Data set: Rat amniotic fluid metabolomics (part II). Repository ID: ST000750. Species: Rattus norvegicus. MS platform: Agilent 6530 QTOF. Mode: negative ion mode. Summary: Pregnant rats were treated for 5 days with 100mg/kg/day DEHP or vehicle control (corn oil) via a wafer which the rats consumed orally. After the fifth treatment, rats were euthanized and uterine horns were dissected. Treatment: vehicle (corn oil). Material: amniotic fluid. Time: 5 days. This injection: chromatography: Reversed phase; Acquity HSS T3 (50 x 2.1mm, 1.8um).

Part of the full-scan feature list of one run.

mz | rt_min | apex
663.414 | 22.84 | 7.1e3
329.249 | 22.84 | 9.7e4
365.227 | 22.84 | 9.8e3
134.892 | 22.84 | 8.3e3
397.236 | 22.84 | 7.9e3
376.134 | 22.84 | 6.7e3
982.992 | 22.85 | 1.6e4
601.522 | 22.86 | 2.7e4
403.164 | 22.86 | 1.0e4
393.135 | 22.86 | 9.1e3
428.188 | 22.86 | 6.6e3
395.133 | 22.86 | 6.5e3
391.289 | 22.88 | 1.0e5
305.249 | 22.88 | 5.5e4
355.264 | 22.90 | 2.1e4
281.249 | 22.91 | 3.4e5
349.236 | 22.91 | 2.6e4
627.539 | 22.91 | 2.4e4
381.174 | 22.91 | 1.3e4
327.252 | 22.91 | 1.1e4
411.203 | 22.91 | 1.1e4
429.180 | 22.91 | 9.1e3
419.151 | 22.91 | 8.0e3
339.207 | 22.91 | 7.9e3
317.226 | 22.91 | 6.6e3
454.202 | 22.91 | 6.5e3
585.487 | 22.91 | 6.3e3
479.194 | 22.91 | 6.3e3
393.289 | 22.92 | 1.0e4
381.260 | 22.93 | 4.9e4
331.265 | 22.94 | 1.7e5
399.251 | 22.94 | 1.3e4
367.240 | 22.94 | 8.9e3
677.553 | 22.94 | 6.1e3
269.248 | 22.99 | 2.8e4
307.264 | 23.02 | 2.4e4
357.280 | 23.07 | 4.5e4
311.169 | 23.07 | 1.7e4
333.279 | 23.14 | 1.1e4
329.269 | 23.17 | 1.5e4
694.484 | 23.17 | 9.6e3
412.191 | 23.17 | 8.6e3
419.239 | 23.17 | 8.1e3
283.265 | 23.18 | 3.7e5
383.190 | 23.18 | 3.1e4
351.252 | 23.18 | 3.0e4
413.219 | 23.18 | 1.6e4
402.163 | 23.18 | 1.4e4
651.482 | 23.18 | 1.0e4
589.518 | 23.18 | 9.3e3
341.223 | 23.18 | 9.2e3
650.459 | 23.18 | 7.9e3
411.138 | 23.18 | 7.1e3
319.241 | 23.18 | 6.8e3
421.166 | 23.19 | 1.1e4
431.195 | 23.19 | 1.1e4
481.210 | 23.19 | 8.7e3
669.460 | 23.19 | 8.2e3
456.219 | 23.19 | 1.1e4
711.175 | 23.21 | 1.2e4
283.108 | 23.23 | 3.0e4
643.276 | 23.23 | 8.9e3
583.255 | 23.23 | 8.0e3
581.240 | 23.23 | 7.4e3
372.303 | 23.24 | 6.3e3
359.296 | 23.24 | 2.4e4
309.279 | 23.25 | 9.4e3
761.545 | 23.52 | 7.0e3
311.295 | 23.59 | 7.9e3
719.534 | 23.60 | 7.8e3
745.551 | 23.70 | 2.8e4
763.560 | 23.80 | 8.4e3
446.376 | 23.82 | 8.8e3
734.535 | 23.87 | 2.2e4
744.563 | 23.87 | 1.8e4
830.509 | 23.87 | 1.2e4
824.543 | 23.96 | 6.5e3
883.541 | 24.02 | 6.3e3
491.359 | 24.02 | 6.1e3
945.512 | 24.02 | 6.0e3
747.569 | 24.03 | 1.7e5
737.539 | 24.03 | 2.4e4
815.555 | 24.03 | 2.3e4
877.525 | 24.03 | 9.1e3
746.579 | 24.04 | 1.0e4
736.550 | 24.05 | 6.9e3
874.558 | 24.05 | 6.6e3
850.562 | 24.10 | 7.5e3
750.531 | 24.10 | 3.5e4
119.036 | 24.11 | 4.8e4
955.973 | 24.11 | 1.9e4
966.001 | 24.11 | 1.9e4
982.991 | 24.11 | 1.5e4
773.582 | 24.16 | 8.6e3
776.546 | 24.22 | 4.0e4
844.533 | 24.22 | 6.9e3
766.517 | 24.23 | 6.5e3
749.582 | 24.25 | 2.6e4
850.561 | 24.27 | 2.2e4
217.952 | 24.31 | 1.6e4
826.562 | 24.34 | 1.0e5
894.548 | 24.34 | 1.7e4
816.532 | 24.34 | 1.2e4
956.517 | 24.34 | 6.7e3
772.595 | 24.36 | 1.4e4
582.511 | 24.37 | 9.9e4
762.566 | 24.37 | 8.0e3
572.482 | 24.38 | 1.0e5
668.456 | 24.38 | 6.4e3
802.561 | 24.40 | 5.7e4
870.547 | 24.40 | 1.0e4
792.532 | 24.40 | 7.2e3
255.233 | 24.41 | 1.0e4
852.576 | 24.47 | 2.3e4
746.514 | 24.53 | 2.5e4
509.377 | 24.53 | 6.9e3
814.501 | 24.53 | 6.4e3
843.583 | 24.58 | 7.8e3
132.941 | 24.58 | 6.1e3
775.599 | 24.59 | 4.0e4
530.271 | 24.59 | 7.4e3
421.227 | 24.60 | 4.7e4
325.184 | 24.60 | 3.8e4
514.276 | 24.60 | 3.2e4
584.526 | 24.60 | 1.7e4
765.572 | 24.60 | 1.4e4
128.949 | 24.60 | 8.2e3
828.576 | 24.60 | 7.7e3
434.238 | 24.60 | 7.4e3
110.976 | 24.60 | 7.4e3
100.934 | 24.60 | 1.3e5
722.514 | 24.60 | 6.9e4
485.273 | 24.60 | 4.1e4
574.498 | 24.60 | 3.5e4
486.278 | 24.60 | 2.5e4
134.894 | 24.60 | 1.6e4
504.248 | 24.60 | 1.2e4
764.575 | 24.60 | 1.0e4
896.567 | 24.60 | 1.0e4
552.269 | 24.60 | 1.0e4
906.592 | 24.60 | 7.7e3
774.608 | 24.60 | 7.2e3
790.508 | 24.60 | 6.3e3
130.944 | 24.62 | 1.5e5
556.220 | 24.62 | 1.5e4
98.939 | 24.62 | 6.6e3
546.191 | 24.63 | 8.4e3
548.187 | 24.63 | 8.2e3
772.529 | 24.66 | 1.4e4
778.562 | 24.67 | 6.7e4
846.549 | 24.67 | 1.5e4
768.533 | 24.68 | 8.2e3
748.529 | 24.74 | 1.3e4
872.564 | 24.80 | 1.8e4
217.952 | 24.80 | 1.5e4
804.577 | 24.81 | 9.5e4
794.548 | 24.81 | 1.2e4
934.534 | 24.81 | 6.9e3
878.596 | 24.90 | 1.3e4
838.597 | 24.90 | 6.3e3
255.233 | 24.91 | 9.4e3
766.540 | 24.98 | 3.5e4
844.563 | 24.99 | 1.0e4
854.593 | 25.00 | 9.1e4
922.579 | 25.00 | 1.6e4
173.926 | 25.00 | 8.9e3
129.936 | 25.00 | 8.4e3
984.548 | 25.00 | 6.5e3
800.625 | 25.03 | 8.6e3
830.593 | 25.06 | 4.5e4
600.513 | 25.06 | 2.2e4
610.542 | 25.06 | 1.6e4
898.580 | 25.06 | 9.6e3
820.564 | 25.06 | 6.5e3
700.524 | 25.15 | 7.4e3
750.545 | 25.15 | 6.9e3
774.546 | 25.23 | 1.9e4
790.597 | 25.31 | 9.3e3
803.630 | 25.33 | 7.4e3
750.545 | 25.35 | 1.2e4
119.036 | 25.35 | 9.8e3
955.972 | 25.35 | 9.5e3
806.592 | 25.45 | 1.3e4
832.607 | 25.63 | 1.8e4
855.659 | 25.70 | 2.1e4
940.619 | 26.06 | 7.2e3
831.660 | 26.35 | 1.4e4
857.676 | 26.47 | 2.9e4
925.663 | 26.48 | 7.1e3
847.647 | 26.48 | 6.1e3
680.575 | 26.50 | 8.2e3
776.551 | 26.51 | 1.3e4
778.566 | 27.52 | 1.1e4
859.693 | 27.80 | 8.5e3
780.582 | 29.23 | 6.5e3
